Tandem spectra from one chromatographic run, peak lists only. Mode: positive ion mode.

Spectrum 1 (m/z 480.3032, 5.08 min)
95.039 (6), 97.055 (3), 104.949 (3), 109.058 (6), 121.063 (4), 122.020 (3), 135.079 (6), 154.975 (4), 175.002 (4), 209.066 (10), 210.067 (3), 265.233 (4), 308.277 (13), 339.276 (100), 340.281 (29), 341.284 (3), 434.232 (4), 477.301 (3)

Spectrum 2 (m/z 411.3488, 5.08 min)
80.898 (3), 84.033 (100), 85.038 (2), 97.056 (3), 129.064 (9), 130.048 (40), 131.050 (5), 137.095 (4), 147.077 (24), 186.967 (2), 262.960 (3), 348.310 (5), 352.146 (3), 411.349 (25)

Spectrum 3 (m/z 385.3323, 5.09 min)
84.033 (76), 104.952 (6), 129.063 (38), 130.048 (100), 147.079 (23), 160.988 (8), 256.247 (5), 367.282 (5), 367.319 (7), 385.332 (28)

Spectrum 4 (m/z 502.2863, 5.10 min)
104.949 (9), 120.927 (7), 163.977 (6), 176.968 (5), 186.968 (13), 194.972 (10), 337.090 (6), 337.229 (4), 339.272 (27), 340.278 (12), 361.257 (5), 441.231 (14), 442.232 (6), 459.241 (100), 460.241 (14), 461.246 (7), 500.307 (6), 502.280 (16)

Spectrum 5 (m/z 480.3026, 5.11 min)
84.982 (7), 97.055 (8), 135.077 (6), 154.975 (7), 169.015 (7), 209.064 (24), 212.213 (12), 237.197 (25), 254.227 (31), 295.208 (16), 296.243 (30), 297.246 (9), 308.280 (11), 318.225 (8), 336.238 (24), 339.277 (100), 340.281 (38), 422.278 (15)

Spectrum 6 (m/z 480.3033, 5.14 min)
83.037 (5), 98.943 (7), 111.072 (6), 135.081 (7), 137.094 (5), 149.095 (6), 154.977 (11), 175.002 (6), 176.037 (5), 209.058 (6), 216.040 (7), 238.203 (4), 254.224 (6), 295.216 (5), 296.241 (6), 308.278 (25), 339.275 (100), 340.279 (23)

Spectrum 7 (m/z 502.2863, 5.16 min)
104.949 (9), 120.926 (7), 137.060 (4), 149.099 (4), 180.994 (4), 186.964 (11), 194.976 (16), 337.089 (8), 338.086 (5), 339.276 (32), 340.270 (6), 343.211 (9), 379.271 (7), 441.304 (7), 459.190 (5), 459.241 (100), 460.243 (12), 502.285 (8)

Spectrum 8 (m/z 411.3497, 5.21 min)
79.005 (5), 84.033 (78), 85.035 (5), 93.027 (5), 121.061 (6), 128.913 (7), 129.063 (59), 130.048 (100), 131.051 (6), 147.078 (58), 148.077 (4), 175.001 (8), 251.126 (5), 373.224 (5), 393.341 (5), 409.190 (26), 411.353 (52)

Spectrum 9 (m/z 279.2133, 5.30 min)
79.006 (5), 81.022 (12), 91.005 (5), 95.040 (7), 97.062 (7), 98.930 (8), 105.027 (4), 109.059 (8), 120.990 (6), 148.988 (100), 149.994 (6), 156.057 (5), 191.055 (10), 192.061 (4), 205.078 (5), 218.074 (7), 219.031 (7)

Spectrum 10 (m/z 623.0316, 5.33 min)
291.921 (5), 331.938 (9), 351.946 (6), 393.960 (15), 413.966 (6), 415.965 (11), 455.977 (10), 457.971 (4), 475.987 (19), 477.984 (32), 540.003 (82), 541.008 (8), 558.013 (30), 559.015 (5), 623.032 (100)

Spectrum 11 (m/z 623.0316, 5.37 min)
311.928 (4), 331.941 (9), 351.948 (8), 393.961 (14), 413.968 (9), 415.964 (12), 455.983 (12), 475.987 (12), 477.986 (26), 540.002 (87), 541.007 (8), 558.015 (29), 623.032 (100)

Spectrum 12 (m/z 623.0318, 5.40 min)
289.923 (6), 291.922 (5), 329.943 (6), 331.938 (9), 351.948 (11), 353.940 (5), 393.958 (21), 413.969 (8), 415.965 (15), 455.983 (18), 457.982 (4), 475.989 (22), 477.984 (41), 540.002 (89), 541.004 (8), 558.013 (33), 623.032 (100)

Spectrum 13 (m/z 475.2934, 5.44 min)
104.947 (3), 128.915 (4), 176.036 (4), 219.115 (4), 228.959 (4), 251.025 (96), 252.030 (10), 307.093 (83), 308.097 (20), 363.161 (100), 364.167 (15), 419.229 (11), 473.342 (6)

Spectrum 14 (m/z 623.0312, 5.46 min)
289.927 (4), 311.932 (4), 331.939 (9), 351.944 (6), 353.942 (5), 393.961 (19), 395.955 (6), 413.967 (14), 415.965 (13), 455.982 (15), 475.987 (22), 477.982 (40), 540.003 (100), 541.007 (12), 558.013 (28), 623.032 (95)

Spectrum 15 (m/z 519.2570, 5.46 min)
104.950 (1), 123.079 (1), 128.914 (1), 175.005 (1), 186.964 (1), 187.965 (1), 307.088 (1), 363.170 (1), 364.160 (1), 516.325 (1), 517.368 (12), 519.257 (100)

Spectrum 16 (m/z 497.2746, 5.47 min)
104.948 (9), 176.034 (3), 186.967 (12), 268.982 (6), 308.100 (4), 309.102 (4), 337.100 (3), 364.162 (4), 366.161 (3), 385.156 (5), 441.209 (31), 442.208 (10), 497.274 (100)

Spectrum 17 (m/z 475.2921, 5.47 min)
104.950 (3), 147.081 (4), 148.979 (3), 162.019 (6), 172.081 (3), 174.984 (4), 228.961 (10), 251.026 (90), 252.029 (16), 307.093 (99), 308.099 (15), 325.109 (4), 363.161 (100), 364.165 (14), 365.170 (3), 419.224 (8), 420.236 (4), 473.342 (43)

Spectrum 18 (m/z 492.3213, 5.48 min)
104.948 (5), 128.915 (5), 174.987 (3), 176.036 (4), 186.967 (3), 251.027 (20), 252.030 (4), 307.094 (67), 308.095 (9), 325.103 (4), 336.153 (3), 343.214 (4), 363.160 (100), 364.167 (21), 419.224 (27), 420.225 (6), 441.209 (5), 475.289 (7)

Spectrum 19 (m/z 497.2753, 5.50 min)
104.949 (3), 107.923 (4), 129.062 (3), 162.024 (2), 186.966 (6), 268.988 (4), 309.098 (5), 364.167 (4), 365.165 (3), 385.143 (3), 441.211 (23), 442.217 (7), 497.274 (100)

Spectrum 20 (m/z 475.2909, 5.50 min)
147.083 (7), 186.966 (2), 251.025 (67), 252.028 (15), 253.032 (2), 269.038 (3), 307.093 (100), 308.097 (17), 343.208 (2), 363.159 (81), 364.166 (21), 365.174 (2), 419.230 (7), 420.231 (2), 473.342 (27)

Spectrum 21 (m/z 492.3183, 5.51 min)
104.950 (11), 162.015 (3), 175.002 (3), 217.059 (2), 244.931 (3), 251.024 (29), 252.025 (2), 307.092 (63), 308.096 (14), 343.211 (10), 363.160 (100), 364.165 (25), 365.167 (4), 419.223 (19), 420.226 (5), 441.209 (6), 475.295 (5)

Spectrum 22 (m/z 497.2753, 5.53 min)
104.948 (5), 128.916 (1), 186.967 (1), 252.029 (2), 253.029 (1), 308.102 (1), 309.103 (3), 344.215 (1), 365.170 (2), 385.143 (4), 386.147 (1), 441.210 (23), 442.215 (8), 497.276 (100)

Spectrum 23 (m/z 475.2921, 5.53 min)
147.082 (3), 251.025 (85), 252.029 (14), 307.093 (100), 308.098 (15), 309.100 (2), 363.160 (99), 364.164 (26), 365.168 (3), 419.227 (5), 420.232 (2), 473.339 (8)

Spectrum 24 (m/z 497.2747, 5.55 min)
104.950 (1), 134.966 (1), 172.948 (1), 186.965 (1), 251.030 (1), 252.029 (1), 307.108 (2), 308.091 (1), 309.105 (2), 363.163 (1), 364.159 (1), 365.169 (3), 385.144 (2), 386.147 (1), 421.230 (1), 441.211 (28), 442.212 (5), 497.275 (100)

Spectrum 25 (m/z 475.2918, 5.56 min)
147.079 (5), 251.025 (100), 252.030 (14), 253.035 (2), 307.094 (97), 308.096 (21), 309.103 (2), 325.105 (2), 363.160 (89), 364.164 (23), 365.164 (2), 419.226 (8), 420.231 (2), 473.340 (7)

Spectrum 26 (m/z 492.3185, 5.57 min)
186.966 (4), 251.024 (25), 252.028 (3), 307.093 (58), 308.098 (12), 363.160 (100), 364.162 (27), 419.228 (21), 420.234 (5), 441.210 (5), 475.295 (4)

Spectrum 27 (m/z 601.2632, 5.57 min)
364.195 (3), 382.211 (4), 519.258 (100), 520.261 (35), 521.264 (6), 598.391 (13), 599.394 (7)

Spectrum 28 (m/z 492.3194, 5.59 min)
104.949 (7), 162.018 (3), 176.038 (4), 186.969 (4), 251.025 (30), 252.030 (5), 307.093 (67), 308.096 (7), 343.210 (3), 363.160 (100), 364.164 (23), 365.162 (6), 375.179 (2), 419.225 (19), 420.224 (8), 441.201 (4), 475.296 (4), 489.276 (3)

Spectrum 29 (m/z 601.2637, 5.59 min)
186.968 (3), 382.211 (5), 519.258 (100), 520.259 (30), 521.265 (5), 598.396 (17), 599.403 (3)

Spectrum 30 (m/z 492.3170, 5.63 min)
104.948 (16), 128.916 (5), 162.016 (9), 176.036 (6), 184.859 (8), 186.969 (7), 227.087 (4), 251.026 (29), 307.091 (72), 308.098 (22), 343.214 (7), 363.160 (100), 364.162 (19), 419.228 (19), 420.226 (9), 441.208 (14)

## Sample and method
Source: Pseudomonas fluorescens
MS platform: impact HD
Sample: medium: DSMZ medium 535; setting: growth temperature 28 C; extract: water; strain: DSM 106121
Dataset: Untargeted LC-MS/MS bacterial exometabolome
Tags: Natural products
